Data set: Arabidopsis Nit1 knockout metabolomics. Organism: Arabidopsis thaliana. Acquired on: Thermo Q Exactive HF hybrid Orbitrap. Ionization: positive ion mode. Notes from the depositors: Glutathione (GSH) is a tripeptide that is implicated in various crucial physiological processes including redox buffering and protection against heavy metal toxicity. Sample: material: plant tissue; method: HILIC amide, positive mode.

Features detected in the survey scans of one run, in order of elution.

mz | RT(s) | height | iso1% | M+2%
475.1583 | 401 | 1.5e6 | 27 | -
232.0618 | 401 | 8.1e5 | - | -
125.0711 | 402 | 3.3e6 | 9 | -
352.1630 | 402 | 5.5e5 | - | -
95.0605 | 403 | 2.1e6 | - | -
144.0789 | 403 | 7.3e5 | - | -
88.0758 | 403 | 4.9e6 | - | -
118.0653 | 403 | 1.6e6 | - | -
112.8959 | 403 | 1.2e6 | - | -
87.0918 | 403 | 1.1e6 | - | -
139.9149 | 403 | 5.9e5 | - | -
181.0376 | 403 | 2.5e6 | - | -
129.1387 | 403 | 2.1e6 | 8 | -
113.1075 | 403 | 1.2e6 | - | -
102.1279 | 403 | 1.1e6 | - | -
112.1122 | 403 | 9.0e5 | - | -
204.2206 | 403 | 5.9e5 | - | -
114.0915 | 404 | 2.5e6 | 6 | -
118.0864 | 404 | 2.2e6 | - | -
169.0739 | 404 | 9.1e5 | - | -
72.0809 | 404 | 6.6e5 | - | -
205.0974 | 405 | 4.7e6 | 12 | -
188.0708 | 405 | 1.8e6 | 11 | -
273.0487 | 405 | 5.9e5 | - | -
281.0093 | 405 | 5.9e5 | - | -
243.0534 | 405 | 5.4e5 | - | -
129.1387 | 406 | 1.8e6 | - | -
156.0422 | 406 | 1.2e6 | 4 | -
409.9212 | 406 | 1.0e6 | - | -
325.9598 | 406 | 9.8e5 | - | -
113.1074 | 406 | 8.8e5 | - | -
74.0965 | 406 | 3.2e6 | - | -
380.2185 | 406 | 1.3e6 | 19 | -
741.2244 | 406 | 7.5e5 | - | -
779.1805 | 407 | 5.3e5 | 39 | -
337.0722 | 408 | 2.7e6 | 12 | 10
210.1968 | 408 | 6.4e5 | - | -
79.9898 | 408 | 1.1e6 | - | -
163.0901 | 409 | 9.5e5 | - | -
201.0890 | 410 | 9.2e5 | - | -
123.9279 | 410 | 1.5e6 | - | -
240.0821 | 410 | 9.8e5 | - | -
122.9190 | 410 | 9.6e5 | - | -
234.1257 | 411 | 1.3e6 | 15 | -
160.1082 | 412 | 2.1e6 | - | -
294.8435 | 413 | 2.9e6 | - | -
626.6933 | 413 | 2.8e6 | 8 | 59
210.8825 | 413 | 1.2e6 | - | -
72.7102 | 413 | 9.3e5 | - | -
546.7284 | 413 | 8.6e5 | - | -
86.0965 | 413 | 6.8e5 | - | -
878.5771 | 413 | 6.6e5 | 37 | 86
132.1020 | 413 | 4.4e6 | 7 | -
556.0150 | 413 | 3.3e6 | 17 | 26
710.6549 | 413 | 1.9e6 | 14 | 66
182.0580 | 413 | 1.8e6 | 5 | 3
79.9898 | 413 | 1.4e6 | - | -
208.0138 | 413 | 1.4e6 | - | -
518.0592 | 413 | 1.2e6 | 18 | 31
400.1462 | 413 | 1.2e6 | 18 | 6
794.6160 | 413 | 1.1e6 | 27 | 77
462.7665 | 413 | 1.0e6 | - | -
144.1021 | 413 | 1.0e6 | - | -
126.9209 | 413 | 9.4e5 | - | -
438.1023 | 413 | 8.0e5 | - | -
72.7115 | 413 | 6.4e5 | - | -
378.8050 | 413 | 6.3e5 | - | -
242.0614 | 414 | 1.1e6 | 10 | 12
238.0933 | 414 | 8.2e5 | 13 | -
184.0195 | 415 | 1.1e6 | - | -
307.0793 | 415 | 2.8e6 | 13 | 7
118.0864 | 415 | 1.1e6 | - | -
74.0965 | 416 | 4.5e6 | - | -
113.1074 | 416 | 1.5e6 | 7 | -
146.0812 | 416 | 7.9e5 | - | -
524.1768 | 416 | 5.4e5 | 31 | -
188.1106 | 417 | 9.3e5 | - | -
396.0552 | 417 | 7.0e5 | 15 | 18
404.1557 | 417 | 5.8e5 | 19 | -
92.0370 | 417 | 5.5e5 | - | -
98.0966 | 418 | 6.8e5 | 5 | -
268.0675 | 418 | 1.9e6 | 10 | 9
306.0235 | 418 | 5.7e5 | 11 | -
88.0758 | 420 | 4.7e6 | - | -
74.0965 | 420 | 4.5e6 | - | -
87.0918 | 420 | 9.2e5 | - | -
260.1872 | 420 | 6.3e5 | - | -
72.0809 | 420 | 6.2e5 | - | -
150.0949 | 420 | 4.1e6 | 5 | 4
130.0864 | 420 | 2.7e6 | 5 | -
188.0508 | 420 | 1.4e6 | 7 | -
147.0476 | 420 | 1.0e6 | - | -
164.0741 | 420 | 9.9e5 | - | -
116.0708 | 420 | 5.5e5 | - | -
74.0602 | 421 | 8.5e5 | - | -
126.1368 | 421 | 2.1e6 | - | -
282.1780 | 421 | 1.2e6 | - | -
128.1402 | 421 | 9.5e5 | - | -
291.2344 | 422 | 2.0e6 | - | -
474.1612 | 422 | 1.5e6 | 23 | -
